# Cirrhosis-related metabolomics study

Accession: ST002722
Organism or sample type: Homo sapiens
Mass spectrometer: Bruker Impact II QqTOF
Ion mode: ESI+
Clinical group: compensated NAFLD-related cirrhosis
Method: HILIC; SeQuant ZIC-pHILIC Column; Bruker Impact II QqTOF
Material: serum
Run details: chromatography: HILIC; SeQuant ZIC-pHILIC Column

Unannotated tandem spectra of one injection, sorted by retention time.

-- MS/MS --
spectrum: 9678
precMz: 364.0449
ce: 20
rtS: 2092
n M/Z INTENSITY
1 114.066 100

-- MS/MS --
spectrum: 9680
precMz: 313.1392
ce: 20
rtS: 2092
n M/Z INTENSITY
1 91.054 100
2 149.022 33
3 311.200 33

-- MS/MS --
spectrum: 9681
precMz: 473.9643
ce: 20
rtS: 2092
n M/Z INTENSITY
1 464.959 100

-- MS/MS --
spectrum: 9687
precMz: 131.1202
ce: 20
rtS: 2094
n M/Z INTENSITY
1 84.081 15
2 86.096 100

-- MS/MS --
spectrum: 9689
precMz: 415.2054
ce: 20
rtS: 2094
n M/Z INTENSITY
1 119.085 100

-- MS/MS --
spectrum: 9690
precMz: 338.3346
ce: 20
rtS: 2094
n M/Z INTENSITY
1 90.055 100

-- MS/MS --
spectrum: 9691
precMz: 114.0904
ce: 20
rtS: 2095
n M/Z INTENSITY
1 70.065 100

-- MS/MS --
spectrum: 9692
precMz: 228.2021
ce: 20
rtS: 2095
n M/Z INTENSITY
1 81.071 39
2 83.085 38
3 95.085 100
4 109.102 50

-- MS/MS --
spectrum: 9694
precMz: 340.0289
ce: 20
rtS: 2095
n M/Z INTENSITY
1 90.055 100
2 338.341 65

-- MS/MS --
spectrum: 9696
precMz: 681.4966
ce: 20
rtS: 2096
n M/Z INTENSITY
1 607.393 21
2 608.395 11
3 663.455 100
4 664.456 47
5 665.461 12

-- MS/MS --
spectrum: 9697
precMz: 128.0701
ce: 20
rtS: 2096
n M/Z INTENSITY
1 93.057 100

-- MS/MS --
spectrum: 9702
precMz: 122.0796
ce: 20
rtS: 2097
n M/Z INTENSITY
1 80.049 100

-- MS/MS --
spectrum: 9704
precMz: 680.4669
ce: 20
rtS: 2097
n M/Z INTENSITY
1 607.392 17
2 608.392 10
3 663.453 100
4 664.454 45
5 665.461 11

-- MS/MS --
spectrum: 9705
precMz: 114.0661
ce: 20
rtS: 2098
n M/Z INTENSITY
1 70.065 75
2 114.066 100

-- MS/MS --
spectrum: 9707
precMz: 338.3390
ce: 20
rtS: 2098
n M/Z INTENSITY
1 90.055 100
2 95.085 34
3 338.342 69

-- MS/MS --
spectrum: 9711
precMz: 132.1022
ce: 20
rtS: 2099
n M/Z INTENSITY
1 86.097 100

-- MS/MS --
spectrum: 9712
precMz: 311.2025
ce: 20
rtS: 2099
n M/Z INTENSITY
1 91.054 100
2 149.024 39
3 311.201 48

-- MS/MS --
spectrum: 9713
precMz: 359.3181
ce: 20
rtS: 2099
n M/Z INTENSITY
1 163.076 100

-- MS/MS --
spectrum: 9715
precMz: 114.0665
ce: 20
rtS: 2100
n M/Z INTENSITY
1 70.065 84
2 114.066 100

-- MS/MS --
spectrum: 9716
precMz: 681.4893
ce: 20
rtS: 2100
n M/Z INTENSITY
1 607.391 18
2 608.398 12
3 663.457 100
4 664.460 54
5 665.463 16
